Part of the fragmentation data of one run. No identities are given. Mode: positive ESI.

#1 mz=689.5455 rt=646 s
184.072 43.0 / 322.272 100.0 / 323.274 42.8 / 338.234 28.1 / 356.246 31.3 / 390.115 18.0 / 390.268 22.6 / 390.314 18.0 / 391.312 19.9 / 393.221 27.0 / 393.964 19.1 / 439.126 25.1 / 548.469 22.3 / 575.970 23.4

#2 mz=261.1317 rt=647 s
95.085 6.5 / 137.037 11.4 / 159.116 7.5 / 194.936 5.5 / 203.140 7.3 / 213.096 4.2 / 214.000 3.9 / 228.188 8.3 / 232.295 6.0 / 233.266 3.8 / 241.746 11.7 / 259.284 22.0 / 261.130 100.0

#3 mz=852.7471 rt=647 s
162.056 8.6 / 227.200 7.4 / 264.944 7.3 / 312.151 8.8 / 322.270 100.0 / 323.272 25.4 / 456.319 7.3 / 525.336 7.4 / 553.319 7.1 / 553.456 69.6 / 554.460 29.9 / 690.779 8.5 / 733.797 7.9 / 850.569 7.8

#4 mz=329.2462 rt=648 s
113.069 6.6 / 121.017 6.1 / 173.133 9.4 / 193.095 6.1 / 217.121 6.4 / 261.132 6.2 / 277.221 7.0 / 286.219 6.9 / 286.308 21.0 / 288.950 6.8 / 311.290 7.4 / 313.221 7.9 / 327.229 100.0 / 329.245 94.5

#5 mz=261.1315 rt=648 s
125.973 11.4 / 133.096 11.2 / 182.931 7.0 / 183.098 9.3 / 194.927 6.4 / 203.145 10.3 / 203.176 7.5 / 213.058 8.6 / 217.191 9.3 / 229.124 5.0 / 237.106 4.1 / 247.157 8.7 / 259.280 15.0 / 261.130 100.0

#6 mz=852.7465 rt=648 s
281.188 9.9 / 318.975 10.8 / 322.271 100.0 / 323.277 29.2 / 325.211 12.8 / 325.282 10.4 / 338.970 9.6 / 499.346 9.9 / 553.267 16.6 / 553.453 74.6 / 554.461 28.4 / 555.472 18.1 / 605.150 11.1 / 770.212 10.1

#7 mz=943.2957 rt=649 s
135.002 6.6 / 278.079 8.3 / 322.271 100.0 / 323.197 7.5 / 323.273 35.2 / 325.217 7.6 / 327.221 9.5 / 427.736 6.3 / 509.344 6.3 / 513.782 6.6 / 622.014 5.9 / 644.007 20.6 / 644.997 7.8 / 747.930 6.3

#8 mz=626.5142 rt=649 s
310.960 7.2 / 322.271 71.7 / 323.275 29.3 / 325.213 26.5 / 326.218 18.7 / 327.228 68.0 / 328.229 37.7 / 329.244 100.0 / 330.249 18.6 / 477.007 9.0 / 478.978 9.8 / 559.012 10.9 / 623.032 45.8 / 624.025 22.7

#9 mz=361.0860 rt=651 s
100.988 9.6 / 135.115 8.3 / 166.965 9.4 / 172.115 100.0 / 175.915 9.0 / 184.075 13.0 / 301.146 10.1 / 308.226 8.3 / 321.185 16.1 / 322.286 7.9 / 338.907 8.4 / 350.155 8.0 / 350.662 8.3 / 361.081 21.0

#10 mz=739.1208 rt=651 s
116.052 35.9 / 172.116 100.0 / 173.118 25.1 / 174.113 7.8 / 376.319 4.1 / 401.023 44.4 / 402.022 14.5 / 403.021 20.0 / 404.034 10.6 / 419.032 7.2 / 421.037 6.1 / 441.299 9.0 / 739.116 73.1

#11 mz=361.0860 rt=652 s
116.051 8.6 / 147.050 6.9 / 172.115 100.0 / 173.117 10.1 / 185.885 6.7 / 188.081 7.6 / 197.081 6.7 / 225.078 6.7 / 226.948 6.9 / 319.170 6.6 / 322.269 8.0 / 342.157 7.0 / 359.376 7.6 / 361.081 35.4

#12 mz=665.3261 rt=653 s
172.115 53.6 / 173.120 16.1 / 313.196 13.2 / 322.275 41.3 / 325.213 13.6 / 327.227 100.0 / 328.225 17.5 / 329.245 73.3 / 361.082 70.7 / 362.089 15.3 / 363.083 25.3 / 365.135 66.0 / 523.463 14.0 / 646.604 15.9

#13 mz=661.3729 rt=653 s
172.115 26.8 / 174.109 19.1 / 322.272 100.0 / 323.270 44.4 / 325.206 20.4 / 327.230 18.9 / 361.082 89.1 / 362.088 22.2 / 365.132 39.7 / 366.138 13.6 / 434.260 13.0 / 455.890 12.3 / 505.753 19.3 / 658.336 14.4

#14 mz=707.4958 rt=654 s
125.019 13.9 / 184.074 16.0 / 184.899 12.5 / 227.134 14.1 / 235.109 16.3 / 322.275 12.7 / 349.846 14.6 / 362.086 14.1 / 401.261 15.8 / 409.246 21.0 / 579.452 16.3 / 616.463 12.7 / 678.987 14.1 / 707.488 100.0

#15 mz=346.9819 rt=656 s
136.020 20.0 / 137.124 6.1 / 179.993 100.0 / 180.996 31.5 / 198.097 6.0 / 222.981 6.2 / 242.121 6.1 / 250.254 11.2 / 294.227 5.8 / 300.121 6.6 / 303.222 7.6 / 314.692 6.6 / 345.238 9.9 / 346.977 33.4

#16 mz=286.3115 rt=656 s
91.055 5.0 / 107.082 4.5 / 111.117 4.2 / 134.106 4.4 / 135.013 5.8 / 229.190 4.2 / 240.155 4.6 / 256.158 4.5 / 259.030 4.5 / 259.244 7.0 / 271.210 5.1 / 284.292 5.7 / 284.331 5.8 / 286.310 100.0

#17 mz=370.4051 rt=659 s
95.088 7.8 / 173.139 5.8 / 190.980 7.4 / 202.217 8.6 / 230.247 14.4 / 302.249 7.3 / 320.989 7.0 / 327.232 31.3 / 328.106 6.8 / 329.244 29.7 / 330.249 6.0 / 350.289 6.0 / 352.382 6.9 / 370.404 100.0

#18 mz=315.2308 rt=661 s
107.086 8.2 / 135.002 11.7 / 181.086 7.1 / 192.907 7.3 / 193.079 9.3 / 199.975 6.9 / 229.114 6.9 / 230.128 7.5 / 231.912 8.6 / 249.179 10.4 / 276.095 7.7 / 313.056 6.7 / 313.369 7.8 / 315.227 100.0

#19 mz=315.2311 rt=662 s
105.071 7.9 / 149.059 9.0 / 163.148 8.6 / 197.101 8.6 / 211.857 7.6 / 215.178 8.2 / 227.212 8.6 / 257.191 7.5 / 265.259 8.3 / 271.187 8.3 / 297.184 8.1 / 297.287 8.6 / 299.986 8.9 / 315.227 100.0

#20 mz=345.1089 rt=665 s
101.080 2.3 / 105.030 2.0 / 148.063 2.3 / 156.137 34.0 / 157.139 3.4 / 167.995 2.0 / 188.955 2.1 / 208.878 2.2 / 215.146 2.3 / 226.055 2.2 / 272.161 2.0 / 285.217 2.2 / 343.220 3.4 / 345.105 100.0

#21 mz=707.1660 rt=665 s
156.137 32.3 / 184.070 27.4 / 244.978 12.2 / 325.282 14.5 / 345.109 14.9 / 350.915 12.4 / 385.050 19.7 / 399.382 12.4 / 403.056 29.0 / 411.197 12.2 / 462.817 12.4 / 519.430 11.8 / 563.538 16.0 / 707.160 100.0

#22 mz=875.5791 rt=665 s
156.137 12.3 / 157.140 6.4 / 264.053 6.9 / 345.105 100.0 / 346.112 26.2 / 347.105 5.8 / 363.113 8.9 / 422.922 6.4 / 553.479 7.2 / 659.649 5.9 / 660.723 6.6 / 770.152 7.6 / 796.396 7.4 / 849.548 6.7

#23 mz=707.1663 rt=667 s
156.137 63.8 / 184.078 8.4 / 345.103 11.9 / 380.283 9.6 / 382.358 8.4 / 383.939 8.4 / 400.656 8.9 / 403.057 16.4 / 425.825 10.9 / 435.979 8.7 / 490.857 8.4 / 704.595 9.8 / 705.411 9.3 / 707.165 100.0

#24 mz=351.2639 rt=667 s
135.002 8.0 / 186.034 8.0 / 213.904 9.9 / 264.285 8.8 / 295.163 13.7 / 309.220 30.1 / 310.224 10.2 / 310.273 8.7 / 330.229 7.9 / 335.294 14.8 / 337.736 8.9 / 343.171 8.4 / 349.175 11.4 / 351.261 100.0

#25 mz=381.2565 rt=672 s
142.028 10.8 / 185.134 9.0 / 264.270 17.7 / 278.720 8.9 / 288.233 8.9 / 298.307 8.6 / 321.178 8.7 / 323.193 11.4 / 325.232 9.3 / 332.751 11.4 / 346.093 8.7 / 346.667 9.0 / 379.286 18.0 / 381.254 100.0

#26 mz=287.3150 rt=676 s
121.063 23.0 / 123.119 33.0 / 131.088 19.1 / 136.089 20.0 / 156.090 20.3 / 161.094 48.5 / 162.099 21.5 / 179.139 19.7 / 189.123 19.4 / 220.941 34.2 / 233.187 26.4 / 240.186 19.1 / 285.219 43.3 / 287.312 100.0

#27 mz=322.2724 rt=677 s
107.048 85.1 / 132.090 13.2 / 147.081 22.6 / 149.059 87.0 / 149.102 21.0 / 150.066 16.6 / 156.137 18.0 / 167.070 100.0 / 191.105 38.4 / 209.117 30.8 / 219.171 18.9 / 265.177 15.1 / 303.233 13.8 / 322.273 52.4

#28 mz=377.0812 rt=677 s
156.136 3.3 / 156.889 2.0 / 157.141 2.8 / 188.920 2.0 / 247.921 1.8 / 258.898 1.8 / 299.157 1.8 / 324.723 2.3 / 337.326 1.9 / 354.339 2.6 / 357.726 1.9 / 365.773 3.8 / 374.298 3.1 / 377.079 100.0

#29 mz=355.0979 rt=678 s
156.139 100.0 / 157.142 14.4 / 168.145 4.9 / 171.154 5.2 / 172.114 5.2 / 248.102 4.4 / 280.304 4.6 / 293.913 4.5 / 308.320 6.6 / 313.154 4.4 / 313.207 4.7 / 316.020 5.2 / 331.296 5.3 / 355.095 26.4

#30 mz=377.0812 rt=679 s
108.083 1.0 / 156.139 1.2 / 157.144 1.0 / 158.935 1.0 / 172.110 1.1 / 188.149 0.8 / 188.966 0.9 / 264.266 1.4 / 280.951 0.8 / 363.933 0.9 / 365.781 0.9 / 374.302 1.4 / 375.305 2.8 / 377.078 100.0

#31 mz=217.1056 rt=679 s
97.989 7.8 / 129.070 6.8 / 139.989 7.9 / 154.078 9.0 / 167.088 7.6 / 168.091 6.9 / 170.104 8.9 / 171.118 7.1 / 172.004 11.1 / 194.203 9.0 / 195.114 9.9 / 200.110 7.5 / 203.112 12.1 / 217.105 100.0

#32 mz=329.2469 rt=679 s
150.063 14.0 / 183.076 12.1 / 261.128 11.3 / 263.052 12.3 / 271.203 18.4 / 278.166 11.7 / 286.309 19.0 / 287.310 11.7 / 293.119 12.3 / 308.194 14.2 / 309.176 13.2 / 325.749 12.3 / 327.105 13.8 / 329.245 100.0

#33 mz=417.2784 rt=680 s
112.961 8.4 / 158.058 6.4 / 173.131 6.3 / 196.066 6.7 / 264.266 7.3 / 347.071 6.3 / 355.355 7.3 / 377.077 13.1 / 378.088 7.7 / 399.299 7.0 / 399.792 7.3 / 400.301 6.3 / 415.201 7.3 / 417.275 100.0

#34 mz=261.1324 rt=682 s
133.105 15.3 / 136.076 11.6 / 143.005 10.7 / 155.080 13.1 / 161.990 12.7 / 193.079 10.3 / 195.139 14.2 / 210.197 12.7 / 220.022 12.0 / 222.179 8.1 / 242.942 11.8 / 258.114 11.4 / 259.289 22.7 / 261.132 100.0

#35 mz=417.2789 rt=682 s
154.023 10.4 / 162.939 13.7 / 172.111 11.0 / 209.137 13.3 / 249.117 10.2 / 249.157 11.9 / 336.340 11.2 / 376.280 10.0 / 387.202 11.4 / 399.284 10.8 / 399.796 14.3 / 400.210 11.8 / 415.275 10.4 / 417.275 100.0

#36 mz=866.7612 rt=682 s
336.289 100.0 / 337.287 40.5 / 355.118 11.8 / 380.857 11.4 / 387.183 11.6 / 417.273 14.4 / 423.278 13.8 / 553.136 11.8 / 553.454 63.5 / 553.647 11.4 / 554.464 47.1 / 555.452 22.0 / 560.184 14.2 / 780.236 13.2

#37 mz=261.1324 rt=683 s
156.984 11.4 / 160.046 6.5 / 200.031 13.4 / 203.140 13.9 / 217.009 10.0 / 217.138 12.6 / 220.149 7.9 / 231.171 8.6 / 243.206 11.6 / 259.281 10.6 / 261.131 100.0

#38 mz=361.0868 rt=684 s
116.052 11.5 / 172.116 100.0 / 173.118 15.3 / 361.082 9.0

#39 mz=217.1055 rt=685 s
131.049 8.2 / 140.911 10.3 / 141.074 9.6 / 146.074 11.8 / 147.077 9.4 / 155.087 10.0 / 156.016 10.5 / 169.104 9.1 / 175.156 10.9 / 188.122 9.3 / 193.131 11.6 / 203.140 10.5 / 208.094 12.7 / 217.105 100.0

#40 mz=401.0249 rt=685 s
116.052 24.9 / 135.081 12.1 / 158.968 8.3 / 172.114 100.0 / 173.118 9.4 / 174.109 7.9 / 184.073 12.8 / 311.292 11.4 / 359.199 8.3 / 359.244 7.7 / 360.007 9.6 / 361.082 64.7 / 362.088 29.3 / 399.283 9.5

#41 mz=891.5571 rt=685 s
116.051 21.9 / 172.115 42.7 / 173.115 10.9 / 247.020 8.6 / 353.871 9.6 / 361.079 100.0 / 362.086 14.1 / 363.072 27.6 / 418.978 13.1 / 487.266 9.2 / 553.461 41.5 / 554.463 11.9 / 555.470 15.8 / 888.543 9.7

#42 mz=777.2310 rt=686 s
116.053 8.2 / 172.115 42.1 / 174.110 10.2 / 287.023 17.3 / 435.982 10.5 / 438.993 9.9 / 439.132 100.0 / 440.132 20.1 / 441.030 11.2 / 441.133 55.4 / 443.125 9.1 / 567.021 7.7 / 644.022 7.9 / 773.508 8.6

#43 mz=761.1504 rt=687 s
125.006 14.5 / 172.114 32.5 / 173.122 14.9 / 184.071 100.0 / 184.961 13.0 / 185.078 22.4 / 240.029 14.9 / 361.082 22.2 / 418.275 20.3 / 423.273 13.8 / 426.869 15.9 / 427.029 13.8 / 435.198 13.2 / 759.622 16.6

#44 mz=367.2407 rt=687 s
96.957 2.1 / 156.137 4.6 / 172.113 8.4 / 184.885 2.1 / 220.110 2.2 / 309.226 2.3 / 310.212 2.2 / 326.227 2.1 / 329.248 3.2 / 343.222 3.0 / 365.138 3.0 / 365.247 2.2 / 365.276 2.3 / 367.239 100.0

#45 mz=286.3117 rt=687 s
115.053 5.1 / 130.062 5.6 / 133.103 5.3 / 135.080 7.9 / 135.116 6.1 / 139.107 7.4 / 147.113 12.8 / 163.110 9.5 / 171.084 4.9 / 173.131 6.5 / 191.143 5.1 / 267.206 4.8 / 269.226 7.9 / 286.308 100.0

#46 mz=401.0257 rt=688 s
116.055 19.4 / 172.113 100.0 / 173.114 16.2 / 174.117 9.9 / 192.951 13.9 / 294.039 11.3 / 304.960 10.3 / 311.291 17.1 / 361.084 46.2 / 362.085 12.6 / 378.999 13.7 / 379.774 11.2 / 399.266 11.0 / 399.292 17.6

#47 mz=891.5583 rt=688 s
116.052 15.1 / 172.114 100.0 / 173.117 22.3 / 354.949 9.4 / 361.083 59.7 / 361.137 8.9 / 362.088 41.9 / 470.814 8.2 / 514.996 8.9 / 552.369 9.9 / 553.462 37.8 / 554.464 24.9 / 752.099 8.1 / 806.622 9.4

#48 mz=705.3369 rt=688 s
116.053 7.4 / 156.138 5.9 / 172.114 16.4 / 173.117 5.5 / 361.083 5.6 / 362.082 4.4 / 363.082 7.1 / 367.238 100.0 / 368.242 25.0 / 369.240 7.3

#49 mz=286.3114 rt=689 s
97.102 7.3 / 135.081 7.2 / 147.077 7.0 / 165.129 7.3 / 171.113 7.4 / 173.131 8.7 / 191.143 8.8 / 223.147 7.4 / 227.176 7.2 / 231.167 7.0 / 256.164 7.4 / 269.222 8.8 / 271.242 8.0 / 286.309 100.0

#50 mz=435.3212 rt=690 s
147.055 9.5 / 149.138 9.2 / 184.071 8.6 / 189.155 8.6 / 206.077 8.9 / 236.153 9.2 / 253.182 8.3 / 274.124 10.4 / 280.177 11.9 / 282.279 9.1 / 314.917 8.5 / 367.241 13.6 / 393.264 9.7 / 435.317 100.0

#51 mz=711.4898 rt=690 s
95.083 10.6 / 172.115 20.9 / 173.110 8.9 / 174.112 9.8 / 207.996 9.2 / 367.237 100.0 / 368.244 13.2 / 369.206 9.9 / 374.305 9.1 / 403.015 13.5 / 404.361 10.5 / 529.479 10.9 / 709.139 14.5 / 711.486 8.9

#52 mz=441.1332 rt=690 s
116.051 22.2 / 167.142 11.1 / 172.115 100.0 / 173.117 10.4 / 216.915 11.4 / 270.044 10.6 / 399.294 11.4 / 401.022 70.9 / 402.017 42.4 / 403.022 58.2 / 410.196 10.8 / 418.346 11.9 / 429.809 13.4 / 439.141 11.9

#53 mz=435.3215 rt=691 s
124.119 6.5 / 137.133 6.7 / 162.945 7.7 / 183.114 6.4 / 229.202 6.6 / 282.275 13.4 / 283.278 9.1 / 298.190 7.8 / 355.156 7.0 / 394.275 10.4 / 412.295 11.2 / 413.800 6.8 / 425.714 7.0 / 435.317 100.0

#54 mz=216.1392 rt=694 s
131.086 29.2 / 133.931 36.5 / 149.011 24.8 / 159.106 48.2 / 160.104 37.2 / 172.111 33.6 / 175.132 31.4 / 188.103 63.5 / 192.915 30.7 / 216.137 100.0

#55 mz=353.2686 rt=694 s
95.087 12.5 / 109.097 11.8 / 123.088 9.3 / 159.078 9.8 / 212.936 9.3 / 232.947 9.0 / 285.217 9.3 / 310.222 9.8 / 310.315 14.9 / 333.223 11.6 / 334.299 8.9 / 335.292 15.1 / 336.297 21.6 / 353.264 100.0

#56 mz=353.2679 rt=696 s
151.096 9.5 / 172.114 14.2 / 184.077 8.9 / 251.204 11.2 / 269.047 9.9 / 273.900 10.2 / 313.130 10.5 / 320.213 11.5 / 330.732 9.0 / 331.302 10.0 / 333.743 9.4 / 335.292 20.7 / 342.732 14.5 / 353.264 100.0

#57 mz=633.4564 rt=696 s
147.077 12.9 / 200.074 11.2 / 262.974 13.3 / 329.254 11.4 / 352.177 11.2 / 353.274 11.2 / 357.169 11.4 / 418.794 12.5 / 457.106 16.1 / 475.303 11.4 / 495.901 13.3 / 573.418 11.6 / 618.421 12.9 / 633.456 100.0

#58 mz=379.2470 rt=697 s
150.036 12.0 / 155.087 7.7 / 184.075 7.6 / 213.136 8.9 / 216.135 8.2 / 229.006 7.8 / 264.272 12.6 / 269.096 9.0 / 327.072 7.8 / 330.218 8.2 / 339.230 7.9 / 363.235 7.8 / 377.234 7.8 / 379.246 100.0

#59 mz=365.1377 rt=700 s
148.017 10.9 / 158.968 14.0 / 166.988 11.7 / 221.089 14.3 / 305.179 11.1 / 309.217 12.8 / 316.183 10.9 / 323.236 11.3 / 325.206 16.8 / 343.226 10.7 / 346.122 11.7 / 355.144 11.3 / 355.216 13.2 / 365.134 100.0

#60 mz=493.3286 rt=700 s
135.006 18.6 / 230.122 19.4 / 234.929 17.6 / 235.949 17.9 / 279.851 30.5 / 367.266 21.9 / 423.278 17.6 / 435.289 19.0 / 446.926 17.6 / 455.320 19.0 / 460.140 20.8 / 472.323 22.6 / 491.312 34.1 / 493.331 100.0

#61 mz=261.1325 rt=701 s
97.991 6.4 / 125.066 11.7 / 136.072 7.7 / 139.074 8.9 / 148.086 8.8 / 156.088 7.1 / 191.924 7.8 / 196.110 8.8 / 203.137 7.8 / 208.068 7.7 / 231.228 6.7 / 259.204 40.3 / 259.282 9.1 / 261.130 100.0

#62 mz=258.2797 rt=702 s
108.099 31.3 / 133.082 42.7 / 137.131 48.7 / 150.063 56.0 / 157.034 32.0 / 163.148 33.3 / 235.090 34.0 / 250.116 53.3 / 256.259 29.3 / 258.279 100.0

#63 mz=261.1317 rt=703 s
94.947 10.5 / 134.074 15.2 / 148.090 9.9 / 165.080 12.8 / 175.111 9.7 / 203.139 12.6 / 220.113 13.8 / 222.185 11.0 / 233.111 9.9 / 252.075 10.3 / 259.170 10.5 / 259.205 36.9 / 259.277 10.3 / 261.130 100.0

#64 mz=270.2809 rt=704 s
100.076 7.2 / 121.098 8.2 / 123.115 7.3 / 130.159 14.9 / 144.087 7.6 / 149.128 9.0 / 157.099 8.4 / 158.150 7.0 / 185.131 7.0 / 213.174 9.0 / 227.179 8.8 / 259.927 7.9 / 268.180 7.7 / 270.278 100.0

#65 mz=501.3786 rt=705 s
135.079 9.8 / 177.163 7.5 / 264.257 7.7 / 320.661 8.8 / 327.220 7.5 / 337.955 8.5 / 356.789 7.7 / 428.140 8.0 / 483.709 9.8 / 498.344 9.1 / 498.423 8.1 / 499.339 7.6 / 499.381 9.3 / 501.376 100.0

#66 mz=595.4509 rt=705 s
166.086 10.1 / 195.136 10.2 / 267.183 10.2 / 304.168 14.6 / 307.271 16.4 / 308.270 10.7 / 309.061 9.9 / 309.219 100.0 / 310.223 29.3 / 311.218 10.9 / 327.230 25.0 / 395.854 11.5 / 552.813 10.4 / 595.442 13.5

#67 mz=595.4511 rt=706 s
175.150 5.2 / 184.077 5.6 / 214.924 5.7 / 309.218 100.0 / 310.221 19.9 / 310.357 5.7 / 320.323 5.7 / 327.230 21.5 / 328.228 14.6 / 395.272 5.6 / 445.311 5.5 / 501.273 5.4 / 592.471 5.9 / 595.449 15.0

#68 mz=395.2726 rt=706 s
123.115 12.9 / 184.068 26.5 / 185.080 11.6 / 226.214 96.8 / 227.221 13.9 / 241.078 11.4 / 243.936 13.7 / 245.159 14.3 / 272.259 11.8 / 327.108 11.8 / 345.231 12.6 / 355.208 14.9 / 393.307 72.5 / 395.270 100.0

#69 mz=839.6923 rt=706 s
184.073 15.7 / 373.217 9.3 / 523.258 9.5 / 550.210 9.8 / 553.461 100.0 / 554.465 58.6 / 613.625 9.9 / 652.604 12.6 / 653.609 15.1 / 674.995 9.0 / 717.057 9.9 / 832.366 8.9 / 836.656 9.2 / 837.669 9.6

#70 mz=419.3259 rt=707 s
93.068 11.5 / 107.055 11.1 / 129.054 11.9 / 135.002 11.1 / 145.099 13.8 / 207.076 13.2 / 209.137 15.1 / 349.213 28.5 / 354.784 11.5 / 379.263 13.0 / 387.331 14.0 / 388.272 11.1 / 417.274 36.8 / 419.325 100.0

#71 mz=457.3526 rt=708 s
107.081 11.9 / 188.108 11.0 / 271.242 11.4 / 278.232 12.1 / 334.944 13.0 / 337.297 13.0 / 339.068 11.2 / 352.165 12.1 / 389.198 12.3 / 417.276 14.8 / 426.313 12.8 / 435.819 13.9 / 455.367 11.4 / 457.347 100.0

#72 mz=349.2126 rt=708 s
145.109 9.2 / 185.045 10.2 / 186.105 12.4 / 246.066 9.2 / 264.131 10.4 / 264.270 17.2 / 271.229 9.0 / 309.218 100.0 / 310.219 26.2 / 312.236 9.2 / 327.225 22.4 / 328.237 10.5 / 339.006 9.0 / 349.208 53.4

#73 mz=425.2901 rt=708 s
133.103 4.7 / 162.945 4.7 / 175.113 4.8 / 184.074 4.9 / 198.966 5.1 / 255.168 4.5 / 313.162 9.7 / 374.164 4.6 / 380.213 4.4 / 391.294 4.7 / 391.802 4.4 / 409.342 4.7 / 423.361 9.6 / 425.286 100.0

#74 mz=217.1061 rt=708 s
115.050 7.7 / 132.993 7.8 / 153.039 7.3 / 158.968 5.3 / 181.041 7.4 / 207.127 9.5 / 217.105 100.0

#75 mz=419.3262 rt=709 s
113.148 8.9 / 121.068 11.4 / 133.103 9.6 / 135.004 8.9 / 149.024 9.6 / 166.081 9.4 / 184.071 9.4 / 226.948 9.3 / 254.251 9.3 / 350.215 14.2 / 399.282 10.4 / 399.788 13.2 / 417.275 19.2 / 419.321 100.0

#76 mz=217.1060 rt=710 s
104.008 5.2 / 136.965 9.4 / 142.078 6.8 / 147.120 8.3 / 152.953 7.7 / 159.088 8.3 / 174.098 8.1 / 177.004 9.7 / 192.998 5.8 / 214.160 7.7 / 217.104 100.0

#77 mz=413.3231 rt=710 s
118.088 9.6 / 153.054 9.3 / 179.990 8.9 / 279.259 8.5 / 281.188 11.9 / 286.182 9.2 / 296.200 9.1 / 343.226 10.1 / 358.095 8.6 / 381.304 9.3 / 382.338 8.3 / 385.251 9.3 / 411.327 10.7 / 413.321 100.0

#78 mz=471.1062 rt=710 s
105.071 13.3 / 116.054 34.1 / 147.112 13.3 / 151.034 17.6 / 170.943 12.7 / 172.114 27.3 / 185.890 13.6 / 265.070 12.7 / 302.020 13.3 / 418.332 13.6 / 425.303 12.9 / 426.330 13.1 / 451.306 17.2 / 471.103 100.0

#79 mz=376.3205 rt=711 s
172.114 8.1 / 184.075 5.2 / 193.098 5.9 / 200.956 5.8 / 291.207 5.6 / 310.936 6.4 / 333.259 5.2 / 337.118 5.7 / 337.264 6.3 / 337.319 5.5 / 354.226 8.0 / 374.183 6.1 / 374.292 5.8 / 376.316 100.0

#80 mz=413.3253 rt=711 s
131.033 9.8 / 163.150 11.0 / 184.070 10.5 / 228.200 9.8 / 254.142 10.5 / 284.196 11.7 / 335.272 12.4 / 340.925 12.8 / 358.268 9.5 / 363.125 9.8 / 393.794 11.7 / 399.243 10.9 / 411.289 9.5 / 413.322 100.0

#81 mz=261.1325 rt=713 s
134.104 7.3 / 149.133 6.1 / 153.135 8.3 / 161.130 8.4 / 186.124 7.9 / 188.152 6.9 / 222.176 6.9 / 245.227 6.5 / 259.093 7.1 / 259.125 10.9 / 259.180 8.0 / 259.206 7.6 / 259.289 6.2 / 261.130 100.0

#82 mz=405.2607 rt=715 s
136.040 9.1 / 149.031 10.0 / 172.116 43.7 / 174.112 14.1 / 189.161 8.3 / 198.957 9.8 / 199.964 8.6 / 265.250 15.2 / 269.227 14.7 / 337.271 100.0 / 338.272 21.9 / 343.200 11.2 / 403.231 9.8 / 403.282 9.3

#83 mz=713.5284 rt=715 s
339.220 5.6 / 381.231 24.3 / 382.232 6.2 / 399.241 100.0 / 400.244 22.8 / 401.246 4.4 / 417.252 29.6 / 418.254 7.7

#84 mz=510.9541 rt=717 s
310.311 10.7 / 311.295 8.3 / 328.321 7.7 / 329.322 7.4 / 347.295 19.1 / 347.795 17.1 / 354.266 14.8 / 356.290 12.6 / 356.799 10.8 / 366.266 31.4 / 367.265 10.7 / 373.284 7.6 / 384.275 11.7 / 510.951 100.0

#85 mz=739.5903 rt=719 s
350.309 24.4 / 355.287 19.1 / 366.268 99.1 / 367.269 28.0 / 384.278 55.4 / 402.299 26.9 / 408.263 19.4 / 411.287 18.4 / 412.273 73.8 / 415.264 15.0 / 417.279 14.3 / 693.580 28.0 / 694.578 24.2 / 739.586 100.0

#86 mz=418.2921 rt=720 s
135.083 4.6 / 149.018 4.7 / 174.130 6.0 / 277.088 4.8 / 306.669 4.8 / 339.281 4.9 / 350.208 4.6 / 350.302 100.0 / 351.304 11.6 / 362.299 5.4 / 378.232 4.8 / 390.299 4.5 / 398.281 5.6 / 416.320 8.2

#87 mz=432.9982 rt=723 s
116.053 18.2 / 157.104 13.2 / 172.116 32.8 / 185.134 12.8 / 272.121 13.9 / 303.243 15.9 / 341.260 14.1 / 350.306 20.7 / 375.817 13.0 / 393.055 100.0 / 394.056 37.8 / 410.277 14.1 / 413.500 17.8 / 431.270 17.5

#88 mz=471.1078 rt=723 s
107.053 16.2 / 116.050 21.4 / 167.993 14.8 / 172.114 56.4 / 175.148 14.8 / 187.043 17.2 / 337.264 17.2 / 433.266 18.8 / 442.348 15.3 / 451.319 23.4 / 453.333 20.7 / 469.268 16.0 / 469.323 22.7 / 471.103 100.0

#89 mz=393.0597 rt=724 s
116.053 24.5 / 117.052 4.8 / 172.115 100.0 / 173.117 11.5 / 174.109 6.2 / 188.970 10.4 / 204.086 17.2 / 350.301 11.8 / 351.301 4.6 / 393.054 74.0

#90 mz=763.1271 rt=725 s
116.053 20.0 / 172.115 57.8 / 173.118 4.3 / 184.072 9.2 / 188.970 4.3 / 204.086 14.0 / 393.055 100.0 / 394.058 22.9 / 395.051 21.4 / 760.645 4.1

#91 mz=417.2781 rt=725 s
167.997 7.6 / 195.108 6.5 / 226.957 7.5 / 237.004 6.3 / 263.268 5.7 / 274.039 5.8 / 321.147 6.8 / 350.263 9.4 / 350.304 14.6 / 351.266 6.3 / 351.307 10.6 / 393.186 6.6 / 409.781 7.8 / 417.275 100.0

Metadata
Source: Veillonella oral taxon 158
Mass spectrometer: maXis
Material: biofilm extract
Project: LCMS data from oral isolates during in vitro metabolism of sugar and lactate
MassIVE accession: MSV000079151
